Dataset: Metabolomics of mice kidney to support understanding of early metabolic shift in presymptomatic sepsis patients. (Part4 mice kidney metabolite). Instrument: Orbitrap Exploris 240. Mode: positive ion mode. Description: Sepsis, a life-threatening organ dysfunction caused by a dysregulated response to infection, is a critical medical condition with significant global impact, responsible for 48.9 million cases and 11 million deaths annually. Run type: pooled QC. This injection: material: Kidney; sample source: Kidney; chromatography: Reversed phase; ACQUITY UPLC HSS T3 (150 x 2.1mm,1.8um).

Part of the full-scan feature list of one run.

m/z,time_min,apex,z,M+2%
665.709,7.01,3.6e5,-,-
874.969,7.01,2.8e5,-,-
417.271,7.01,2.6e5,-,-
626.949,7.02,1.3e6,1,-
413.183,7.02,1.2e6,-,-
390.740,7.02,1.1e6,-,-
391.201,7.02,1.1e6,-,-
772.383,7.02,9.5e5,2,-
113.060,7.02,8.8e5,-,-
423.275,7.02,7.2e5,-,-
627.751,7.02,6.9e5,-,-
227.212,7.02,6.4e5,-,-
609.313,7.02,6.3e5,-,-
522.792,7.02,6.0e5,-,-
522.960,7.02,5.3e5,-,-
340.163,7.02,5.1e5,-,-
760.826,7.02,4.4e5,-,-
571.348,7.02,4.3e5,-,-
761.024,7.02,4.0e5,-,-
727.753,7.02,3.5e5,3,-
627.150,7.03,2.0e6,-,-
783.435,7.03,1.7e6,1,-
823.937,7.03,1.6e6,2,-
736.865,7.03,1.5e6,2,-
824.187,7.03,1.4e6,-,-
627.551,7.03,1.1e6,-,-
585.373,7.03,8.0e5,-,-
823.687,7.03,7.6e5,-,-
747.221,7.03,6.4e5,-,-
659.352,7.03,6.4e5,-,-
659.551,7.03,5.9e5,-,-
762.414,7.03,5.2e5,3,-
747.419,7.03,5.1e5,-,-
789.432,7.03,3.8e5,-,-
317.125,7.03,3.3e5,-,-
522.625,7.03,2.8e5,2,-
408.250,7.03,2.6e5,-,-
797.413,7.03,2.5e5,-,-
629.953,7.04,2.1e6,-,-
630.153,7.04,1.6e6,-,-
786.939,7.04,1.5e6,1,-
299.140,7.04,1.3e6,-,-
364.223,7.04,1.2e6,-,-
629.752,7.04,1.1e6,-,-
630.354,7.04,1.1e6,-,-
376.225,7.04,9.8e5,-,-
445.288,7.04,7.9e5,-,-
662.823,7.04,6.6e5,-,-
525.295,7.04,6.2e5,-,-
630.555,7.04,5.2e5,-,-
800.403,7.04,5.1e5,-,-
525.128,7.04,5.1e5,3,-
386.205,7.04,4.9e5,-,-
829.432,7.04,4.5e5,-,-
441.308,7.04,3.8e5,-,-
636.343,7.04,3.3e5,-,-
398.208,7.04,3.1e5,-,-
524.961,7.04,3.0e5,-,-
447.263,7.04,2.7e5,-,-
967.517,7.06,1.3e6,-,-
203.121,7.06,1.1e6,-,-
967.267,7.06,9.5e5,2,-
774.014,7.06,8.4e5,-,-
774.215,7.06,8.4e5,-,-
111.117,7.06,7.1e5,-,-
967.016,7.06,5.5e5,-,-
741.413,7.06,5.5e5,-,-
69.070,7.06,4.6e5,-,-
512.345,7.06,2.6e5,-,-
213.110,7.06,2.6e5,-,-
467.302,7.07,8.3e5,2,-
774.416,7.07,7.0e5,-,-
774.616,7.07,4.2e5,-,-
378.239,7.07,3.7e5,-,-
785.101,7.07,3.3e5,-,-
953.264,7.07,3.2e5,-,-
721.066,7.08,1.5e6,3,-
865.278,7.08,1.3e6,-,-
588.322,7.08,1.3e6,3,-
865.479,7.08,1.2e6,-,-
721.567,7.08,1.0e6,-,-
819.655,7.08,1.0e6,-,-
602.623,7.08,9.4e5,3,-
819.457,7.08,6.9e5,-,-
683.047,7.08,6.9e5,2,-
720.899,7.08,6.6e5,1,-
819.857,7.08,6.6e5,-,-
683.214,7.08,6.4e5,3,-
676.880,7.08,6.2e5,2,-
689.709,7.08,5.9e5,-,-
676.630,7.08,5.7e5,2,-
697.414,7.08,5.0e5,-,-
864.876,7.08,4.9e5,-,-
673.089,7.08,4.5e5,-,-
325.222,7.08,4.2e5,-,-
953.011,7.08,3.7e5,2,-
820.058,7.08,3.7e5,-,-
790.052,7.08,3.5e5,-,-
721.233,7.09,2.0e6,-,-
845.868,7.09,1.4e6,2,-
443.323,7.09,1.2e6,-,-
865.078,7.09,1.1e6,-,-
489.315,7.09,8.8e5,-,-
903.431,7.09,7.8e5,2,-
865.678,7.09,7.1e5,-,-
683.893,7.09,5.6e5,-,-
771.151,7.09,5.2e5,-,-
856.453,7.09,4.7e5,-,-
723.400,7.09,4.7e5,-,-
664.331,7.09,4.6e5,-,-
705.139,7.09,4.4e5,-,-
708.694,7.09,3.7e5,-,-
694.641,7.09,3.0e5,-,-
851.459,7.09,2.8e5,-,-
846.067,7.10,1.9e6,-,-
845.967,7.10,1.9e6,-,-
769.243,7.10,1.8e6,-,-
449.276,7.10,1.8e6,1,-
846.267,7.10,1.6e6,1,-
771.945,7.10,1.6e6,-,-
86.096,7.10,1.6e6,-,-
812.942,7.10,1.5e6,2,-
769.061,7.10,1.5e6,-,-
846.167,7.10,1.3e6,-,-
768.971,7.10,1.3e6,-,-
551.959,7.10,1.2e6,3,-
769.335,7.10,1.2e6,-,-
838.426,7.10,1.1e6,2,-
769.427,7.10,1.1e6,-,-
769.517,7.10,1.0e6,-,-
471.258,7.10,9.5e5,-,-
845.767,7.10,9.2e5,-,-
705.056,7.10,8.5e5,-,-
939.851,7.10,8.5e5,-,-
616.388,7.10,8.1e5,3,-
146.060,7.10,7.1e5,-,-
939.963,7.10,7.0e5,-,-
756.421,7.10,7.0e5,2,-
845.664,7.10,5.8e5,-,-
769.699,7.10,4.8e5,-,-
846.467,7.10,4.7e5,-,-
939.742,7.10,3.7e5,3,-
434.785,7.10,3.7e5,-,-
940.184,7.10,3.6e5,-,-
705.390,7.10,3.1e5,-,-
762.608,7.10,3.0e5,-,-
84.960,7.10,2.8e5,-,-
694.889,7.10,2.7e5,-,-
824.962,7.11,1.8e6,2,-
825.213,7.11,1.8e6,-,-
819.964,7.11,1.4e6,2,-
820.213,7.11,1.2e6,-,-
656.373,7.11,1.1e6,-,-
837.725,7.11,1.0e6,-,-
824.711,7.11,9.6e5,1,-
670.380,7.11,9.3e5,-,-
656.173,7.11,9.0e5,-,-
837.976,7.11,7.7e5,-,-
784.939,7.11,7.3e5,2,-
88.021,7.11,7.0e5,-,-
748.051,7.11,5.6e5,-,-
629.083,7.11,5.1e5,-,-
784.690,7.11,5.1e5,2,-
748.721,7.11,4.8e5,-,-
186.112,7.11,4.4e5,-,-
670.179,7.11,4.3e5,-,-
838.224,7.11,3.8e5,-,-
804.572,7.11,3.4e5,-,-
848.165,7.11,2.9e5,-,-
823.435,7.11,2.6e5,-,-
777.019,7.12,1.9e6,-,-
971.021,7.12,1.8e6,-,-
776.818,7.12,1.8e6,-,-
970.771,7.12,1.6e6,2,-
777.219,7.12,1.2e6,-,-
971.523,7.12,9.9e5,-,-
970.520,7.12,8.1e5,-,-
752.678,7.12,7.2e5,2,-
620.343,7.12,6.7e5,-,-
752.427,7.12,6.1e5,-,-
544.317,7.12,5.5e5,-,-
647.516,7.12,5.2e5,-,-
796.444,7.12,5.0e5,3,-
835.193,7.12,4.6e5,-,-
827.691,7.12,3.7e5,-,-
894.691,7.13,2.0e6,-,-
894.892,7.13,1.8e6,-,-
852.694,7.13,1.7e6,2,-
564.281,7.13,1.6e6,3,-
894.491,7.13,1.4e6,-,-
770.429,7.13,1.3e6,-,-
745.410,7.13,1.2e6,-,-
852.442,7.13,1.2e6,2,-
895.093,7.13,1.1e6,-,-
777.420,7.13,9.0e5,-,-
895.294,7.13,9.0e5,-,-
533.341,7.13,7.4e5,-,-
539.378,7.13,6.4e5,-,-
297.158,7.13,6.2e5,-,-
682.354,7.13,5.5e5,-,-
